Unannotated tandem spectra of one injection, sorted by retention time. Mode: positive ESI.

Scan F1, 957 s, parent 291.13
129.1342 6 | 165.0291 6 | 173.1556 8 | 175.0105 6 | 177.0434 8 | 183.1202 8 | 199.1606 13 | 208.9117 9 | 217.0981 10 | 219.1124 34 | 231.1644 15 | 255.1818 29 | 273.2139 100 | 274.1721 6

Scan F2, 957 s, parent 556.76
329.1762 43 | 368.4411 32 | 421.2477 97 | 423.0214 88 | 424.0427 100 | 425.0532 69 | 426.2840 31 | 505.5732 29 | 507.2551 83 | 508.1711 84 | 509.5516 41 | 524.0945 43 | 528.1827 24 | 538.3741 55

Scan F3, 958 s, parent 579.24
230.9766 3 | 248.9976 4 | 341.1008 35 | 353.2294 100 | 481.3817 2 | 519.2792 3 | 561.1299 95

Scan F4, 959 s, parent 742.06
368.6882 21 | 423.2574 23 | 515.1801 15 | 545.5946 10 | 574.1778 22 | 637.4696 12 | 649.2798 13 | 663.8718 10 | 682.1553 10 | 696.9711 100 | 709.2050 24 | 710.4929 24 | 723.3171 47 | 724.4459 14

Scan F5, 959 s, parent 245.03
113.0210 17 | 157.0867 17 | 163.0043 11 | 173.1468 20 | 177.0906 37 | 183.0570 11 | 186.8326 25 | 188.8740 28 | 202.1595 14 | 209.0064 25 | 212.9385 45 | 217.0896 23 | 227.0245 100 | 230.1848 35

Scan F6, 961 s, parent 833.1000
665.1948 27 | 666.4075 26 | 671.4264 41 | 717.2332 64 | 743.7968 35 | 788.2313 39 | 789.3489 28 | 796.4076 33 | 797.2891 29 | 800.1729 34 | 801.2720 46 | 814.1705 100 | 815.7072 71 | 817.0879 43

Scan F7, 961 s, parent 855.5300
648.4706 4 | 676.4199 12 | 694.5048 100 | 695.4762 17

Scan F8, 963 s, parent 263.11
149.1014 14 | 167.2103 17 | 175.0566 18 | 183.0892 15 | 189.2267 26 | 193.0937 24 | 194.9912 44 | 199.2306 17 | 203.1369 32 | 205.1488 14 | 207.1354 28 | 230.9924 100 | 245.0313 81 | 255.2750 28

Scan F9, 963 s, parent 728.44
261.1049 20 | 279.1389 21 | 297.1844 14 | 323.1131 14 | 343.2621 15 | 361.2592 15 | 379.1475 30 | 491.4949 18 | 509.4854 38 | 527.2720 84 | 545.2100 90 | 563.1613 100 | 581.1931 87 | 710.4847 59

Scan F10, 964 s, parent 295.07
96.0712 11 | 170.2056 12 | 171.1520 6 | 179.0887 7 | 197.2353 9 | 201.2308 7 | 224.2317 7 | 225.2398 6 | 259.3217 8 | 262.2583 15 | 263.0079 85 | 267.2817 8 | 276.2821 11 | 277.2517 100

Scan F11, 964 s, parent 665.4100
233.9879 4 | 261.9862 18 | 341.3339 4 | 423.0631 100 | 441.1733 8 | 522.1583 20 | 540.1631 3 | 647.2056 2

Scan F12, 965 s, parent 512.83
358.2015 37 | 371.1281 32 | 400.4161 41 | 414.1133 35 | 421.2366 100 | 430.3974 55 | 432.2258 30 | 433.3360 30 | 437.6869 33 | 453.4043 48 | 480.4724 63 | 481.4230 65 | 494.2745 93 | 495.4675 41

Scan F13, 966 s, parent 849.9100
354.1212 18 | 444.4067 32 | 506.6600 26 | 554.6038 20 | 671.4726 82 | 749.0497 19 | 757.6849 21 | 769.5065 28 | 773.8713 22 | 778.6178 28 | 817.3417 64 | 830.7510 29 | 831.4885 100 | 832.1697 54

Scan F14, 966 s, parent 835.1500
341.2122 12 | 524.3030 8 | 541.3423 8 | 542.3377 11 | 581.7037 8 | 606.4569 13 | 607.3043 12 | 654.1669 21 | 655.2574 100 | 735.6354 7 | 802.3611 17 | 803.1656 9 | 816.3248 55 | 817.5823 19

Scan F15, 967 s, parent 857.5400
649.4557 3 | 676.4138 3 | 677.4314 13 | 678.3976 2 | 694.5172 27 | 695.4958 100 | 696.4882 20

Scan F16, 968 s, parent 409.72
135.0871 8 | 243.0524 8 | 247.0344 8 | 279.1056 17 | 342.1967 16 | 359.0906 8 | 363.2231 23 | 373.0806 14 | 374.2728 29 | 376.2804 10 | 377.1421 22 | 378.1400 100 | 391.1973 53 | 392.2588 68

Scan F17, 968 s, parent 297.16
143.0744 10 | 147.1903 12 | 183.0084 7 | 185.2317 18 | 193.1075 8 | 199.1384 8 | 237.1458 19 | 239.2289 11 | 247.0743 11 | 261.0942 24 | 265.1130 67 | 268.2991 10 | 269.2904 23 | 279.1024 100

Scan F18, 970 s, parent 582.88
343.0748 11 | 344.2285 15 | 354.2516 51 | 355.2399 19 | 423.2812 11 | 468.2060 42 | 469.2703 100 | 470.3880 13 | 523.3756 13 | 525.2609 10 | 528.1330 16 | 550.4873 27 | 564.2032 95 | 565.3177 35

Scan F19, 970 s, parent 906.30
341.2278 4 | 444.9923 4 | 606.1354 16 | 626.5671 4 | 654.1951 100 | 671.4462 9 | 672.5189 6 | 815.3663 9 | 832.2673 4 | 832.9524 23 | 833.6796 5 | 869.3533 3 | 874.2416 3 | 887.0961 5

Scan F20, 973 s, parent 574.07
181.0816 13 | 235.0734 21 | 376.3125 17 | 439.2301 85 | 444.2023 14 | 455.4105 18 | 491.9282 27 | 516.2974 22 | 530.3568 15 | 541.4878 44 | 555.0114 19 | 556.4302 100 | 560.3010 17 | 564.3170 14

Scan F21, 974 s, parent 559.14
255.9409 10 | 313.7904 11 | 361.3082 12 | 378.3165 11 | 383.2948 9 | 389.2021 100 | 390.1097 18 | 513.2838 17 | 526.4015 35 | 527.2480 14 | 533.0709 18 | 540.3633 29 | 541.3066 36 | 542.1184 25

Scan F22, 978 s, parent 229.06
104.9362 12 | 121.0207 3 | 129.0651 3 | 145.0456 3 | 151.0285 100 | 152.8813 3 | 158.8730 4 | 173.1995 5 | 185.1098 3 | 187.1153 13 | 187.9685 3 | 197.1937 4 | 201.1638 4 | 211.1522 19

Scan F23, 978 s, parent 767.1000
625.0624 11 | 685.0332 100 | 686.0349 27 | 687.0225 6

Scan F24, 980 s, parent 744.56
408.9715 58 | 491.4093 41 | 519.2959 71 | 536.3109 39 | 576.6902 50 | 581.5015 59 | 584.2241 73 | 594.6002 43 | 686.6335 43 | 708.6952 84 | 711.3694 48 | 713.3876 48 | 725.9600 44 | 726.6520 100

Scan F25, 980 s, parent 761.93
486.8829 8 | 504.9639 15 | 535.3555 7 | 546.8749 12 | 563.3263 9 | 563.9951 10 | 564.7310 28 | 606.9275 10 | 622.7565 13 | 623.7401 39 | 624.7935 100 | 683.6484 29 | 684.5229 55 | 743.0696 7

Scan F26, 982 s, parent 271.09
109.0363 13 | 121.0542 12 | 148.8565 11 | 161.0954 16 | 163.0881 8 | 175.1316 36 | 187.1710 12 | 211.0453 13 | 213.2216 10 | 215.0814 27 | 228.9619 17 | 240.1992 100 | 243.0452 19 | 253.0303 49

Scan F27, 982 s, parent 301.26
117.0474 15 | 145.0604 17 | 158.9734 13 | 173.1921 18 | 187.0518 23 | 199.1355 21 | 209.2220 19 | 223.2634 13 | 237.2002 14 | 240.2691 69 | 241.2724 25 | 255.1244 21 | 265.2272 71 | 283.1335 100

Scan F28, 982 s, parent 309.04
104.8944 4 | 176.9970 10 | 195.1783 100 | 208.9478 3 | 230.9380 15 | 273.0961 5 | 276.8118 90 | 280.2597 4 | 291.1409 32 | 292.8987 5

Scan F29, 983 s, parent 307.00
177.0608 9 | 195.0753 100 | 228.9689 4 | 232.2398 3 | 233.2774 3 | 257.1288 3 | 265.1477 2 | 273.7024 7 | 274.7786 70 | 289.2034 10 | 293.1485 3

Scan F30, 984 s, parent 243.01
80.8991 18 | 145.1216 55 | 149.1011 22 | 152.1110 21 | 160.9565 35 | 173.0606 31 | 187.1814 100 | 199.1689 23 | 201.2149 57 | 215.0520 94 | 224.9847 22 | 225.9675 36 | 228.2081 44 | 240.2415 30

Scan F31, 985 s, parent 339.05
142.9353 18 | 155.1300 3 | 163.1475 5 | 195.0081 8 | 211.0544 4 | 265.2044 6 | 285.1512 4 | 288.8112 8 | 293.1618 4 | 303.3587 8 | 306.7876 100 | 321.1360 45 | 322.2429 3 | 329.8040 6

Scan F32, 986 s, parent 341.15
205.2054 3 | 213.1470 3 | 214.2586 4 | 214.9578 2 | 221.2769 4 | 276.1077 3 | 277.1710 6 | 281.3030 6 | 296.1948 3 | 300.1814 3 | 305.0961 3 | 308.7204 100 | 312.0522 4 | 323.1663 59

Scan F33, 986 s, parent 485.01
224.0551 28 | 306.3788 37 | 324.2533 100 | 325.2751 32 | 421.0783 26 | 423.8591 21 | 439.0358 19 | 448.4656 39 | 449.3736 28 | 452.2066 56 | 453.0921 20 | 466.1987 69 | 466.9903 30 | 467.9291 26

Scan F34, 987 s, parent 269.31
109.0735 21 | 145.0176 33 | 159.1403 35 | 167.2125 19 | 184.9203 25 | 199.0164 51 | 205.2440 37 | 209.2391 20 | 223.0412 26 | 233.2952 48 | 237.1023 33 | 241.2229 73 | 251.1370 100 | 254.2413 21

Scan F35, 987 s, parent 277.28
121.1058 34 | 135.0473 43 | 149.1055 60 | 161.0532 28 | 163.1254 60 | 175.0873 34 | 195.2120 22 | 207.1709 31 | 217.1361 20 | 221.0843 43 | 231.2260 27 | 235.2394 22 | 241.2727 71 | 259.1598 100

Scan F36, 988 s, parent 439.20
187.9357 9 | 240.9536 10 | 283.2313 9 | 311.1461 41 | 320.2382 9 | 357.2622 13 | 369.4488 7 | 376.2073 15 | 406.4928 25 | 407.3492 100 | 412.3919 10 | 420.2872 14 | 421.2151 51 | 422.2639 13

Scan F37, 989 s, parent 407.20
199.1151 2 | 217.1721 2 | 235.1547 3 | 237.1234 2 | 271.2220 7 | 289.2105 5 | 307.1564 4 | 333.1577 40 | 353.1833 5 | 371.0962 3 | 374.2245 2 | 375.1970 23 | 389.1153 100 | 398.1256 3

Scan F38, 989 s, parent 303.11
145.0158 9 | 149.1390 11 | 161.1442 11 | 175.1928 10 | 185.1291 9 | 197.1350 18 | 213.1027 9 | 223.0961 8 | 229.2534 10 | 257.2114 19 | 261.2256 8 | 267.1384 37 | 284.2506 9 | 285.1812 100

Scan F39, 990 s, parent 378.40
131.0743 8 | 136.8569 3 | 138.9789 28 | 145.0142 3 | 149.0050 5 | 165.1493 12 | 171.1966 6 | 179.0805 4 | 213.2357 16 | 247.1911 100 | 329.1997 19 | 346.2282 14 | 360.2560 6 | 361.2124 6

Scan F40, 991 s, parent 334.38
105.0667 4 | 117.0610 6 | 119.1092 5 | 130.9987 8 | 137.0723 3 | 138.9638 9 | 140.0703 5 | 145.0136 16 | 159.0199 6 | 165.0034 4 | 187.1676 8 | 221.2296 38 | 302.2044 100 | 316.1467 6

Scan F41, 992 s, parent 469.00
190.1166 89 | 240.1015 26 | 353.2934 23 | 363.2700 82 | 364.2903 62 | 389.0099 22 | 408.3009 25 | 433.0048 46 | 436.2760 36 | 437.0900 21 | 441.2513 24 | 449.7389 26 | 450.5424 100 | 451.4839 75

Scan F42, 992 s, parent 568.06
233.9650 12 | 261.9590 23 | 378.3554 10 | 379.2434 21 | 380.2108 9 | 423.0839 46 | 438.7655 17 | 445.3193 35 | 454.2873 100 | 473.4597 8 | 485.2398 14 | 486.0864 51 | 496.0481 9 | 519.1302 10

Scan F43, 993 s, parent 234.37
104.9847 100 | 105.9150 12 | 134.0115 16 | 147.0946 16 | 173.1917 13 | 176.1883 13 | 178.1328 15 | 178.9442 32 | 206.1637 30 | 207.1338 27 | 215.7472 21 | 217.1929 20 | 218.2151 36 | 219.1530 10

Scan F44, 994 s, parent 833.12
423.1648 26 | 651.0702 48 | 686.5367 22 | 714.1121 32 | 739.6322 59 | 740.4039 100 | 741.3132 44 | 772.4578 25 | 783.3534 25 | 796.2504 23 | 797.4348 34 | 800.3743 20 | 814.1252 27 | 814.8979 44

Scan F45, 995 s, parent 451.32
195.1348 7 | 248.2583 6 | 253.1492 8 | 275.1735 5 | 291.1546 24 | 293.2009 20 | 298.9722 7 | 317.2216 40 | 331.1751 25 | 333.2233 26 | 335.1415 56 | 371.2406 8 | 415.2291 13 | 433.1537 100

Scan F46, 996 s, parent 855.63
648.4825 4 | 676.3329 12 | 677.4293 3 | 694.4639 100 | 695.5092 24 | 783.4568 6 | 784.6315 2 | 837.4790 7 | 838.5131 3

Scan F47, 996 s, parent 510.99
275.7408 31 | 356.2543 28 | 359.1714 43 | 393.1447 47 | 437.2632 44 | 450.2590 31 | 465.4759 34 | 475.1074 60 | 478.1484 81 | 479.0255 36 | 481.6597 26 | 492.2472 100 | 493.2440 45 | 494.2621 40

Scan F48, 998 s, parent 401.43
170.0450 24 | 171.1068 6 | 177.0507 11 | 188.0733 19 | 190.1877 11 | 205.0119 10 | 251.0739 14 | 298.3159 7 | 341.4240 10 | 368.7354 38 | 369.4004 17 | 383.2103 100 | 384.2059 14 | 384.9263 41

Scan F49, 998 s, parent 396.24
118.9998 17 | 151.0406 99 | 168.9749 27 | 172.1614 19 | 176.0332 21 | 178.0189 33 | 179.0605 43 | 193.9117 22 | 197.0168 94 | 228.8379 100 | 322.1639 17 | 359.3159 17 | 360.4197 50 | 363.7632 33

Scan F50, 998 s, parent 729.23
262.0109 18 | 415.0525 5 | 423.0582 100 | 441.0731 21 | 540.2097 7 | 585.5267 8 | 586.1913 85 | 600.1382 29 | 601.1193 13 | 604.1776 9 | 649.2849 7 | 697.3710 7 | 701.2231 5 | 710.5653 5

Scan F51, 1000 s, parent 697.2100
234.1209 4 | 262.0306 23 | 341.3113 6 | 423.0694 100 | 436.1126 3 | 441.1414 22 | 506.1299 6 | 524.1978 7 | 536.1718 3 | 554.0287 78 | 572.0607 8 | 649.2604 4 | 669.2323 5 | 679.2977 3

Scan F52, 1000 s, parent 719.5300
302.1812 8 | 401.2586 10 | 412.3299 4 | 458.1915 7 | 463.2129 11 | 507.3914 14 | 555.3602 100 | 556.3524 29 | 576.3029 23 | 577.4374 7 | 581.4456 6 | 637.4499 5 | 671.4187 88 | 672.4293 31

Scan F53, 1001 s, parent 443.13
281.2791 9 | 299.0992 11 | 308.3063 22 | 323.1010 12 | 378.2947 10 | 383.1175 98 | 385.1315 24 | 399.3534 36 | 407.1251 15 | 410.1311 100 | 411.1634 71 | 423.9500 13 | 424.9330 39 | 428.3396 13

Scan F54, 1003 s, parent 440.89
262.0761 21 | 279.8869 13 | 287.3478 13 | 310.9362 13 | 376.3017 13 | 380.0302 17 | 381.2530 17 | 390.3245 17 | 400.2042 14 | 400.8182 14 | 408.3470 100 | 409.1589 19 | 422.1401 46 | 423.0986 44

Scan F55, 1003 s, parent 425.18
217.1318 9 | 226.9702 12 | 235.1589 13 | 256.1598 4 | 269.1541 21 | 278.2208 4 | 287.3046 7 | 296.9861 49 | 325.2307 8 | 343.3707 7 | 389.1990 12 | 393.3737 4 | 394.1136 4 | 407.1353 100

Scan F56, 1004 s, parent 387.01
184.0639 100 | 198.0048 75 | 228.9781 45 | 267.9962 31 | 300.1828 30 | 331.3498 34 | 343.3474 44 | 351.3670 48 | 354.1114 81 | 358.2705 33 | 359.3573 29 | 368.0645 69 | 368.8150 75 | 372.0864 27

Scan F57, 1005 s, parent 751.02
609.0875 11 | 610.0691 2 | 669.0095 100 | 670.0548 26 | 671.1423 7

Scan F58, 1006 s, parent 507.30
176.8920 15 | 194.9941 100 | 269.0986 9 | 313.2436 19 | 353.2090 7 | 415.3121 43 | 433.2218 5 | 489.2243 85

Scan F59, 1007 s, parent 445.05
349.0648 6 | 366.9178 3 | 384.3084 5 | 394.3693 3 | 409.3303 2 | 412.1950 100 | 413.2401 28 | 414.3238 2 | 426.3206 5 | 427.2121 10 | 429.4926 2

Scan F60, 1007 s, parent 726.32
455.3626 21 | 497.4917 15 | 539.1577 35 | 565.4572 16 | 599.2490 100 | 666.3508 14 | 687.1578 15 | 688.3401 17 | 689.3354 16 | 694.3897 25 | 695.3951 24 | 707.5485 43 | 708.5493 73 | 709.5653 25

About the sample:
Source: Hyalidium penicilliforme
Mass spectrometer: LTQ Advantage Max spectrometer
Sample: method: LTQ Advantage Max
Title: Cyanobacteria, Hyalidium penicilliforme
Repository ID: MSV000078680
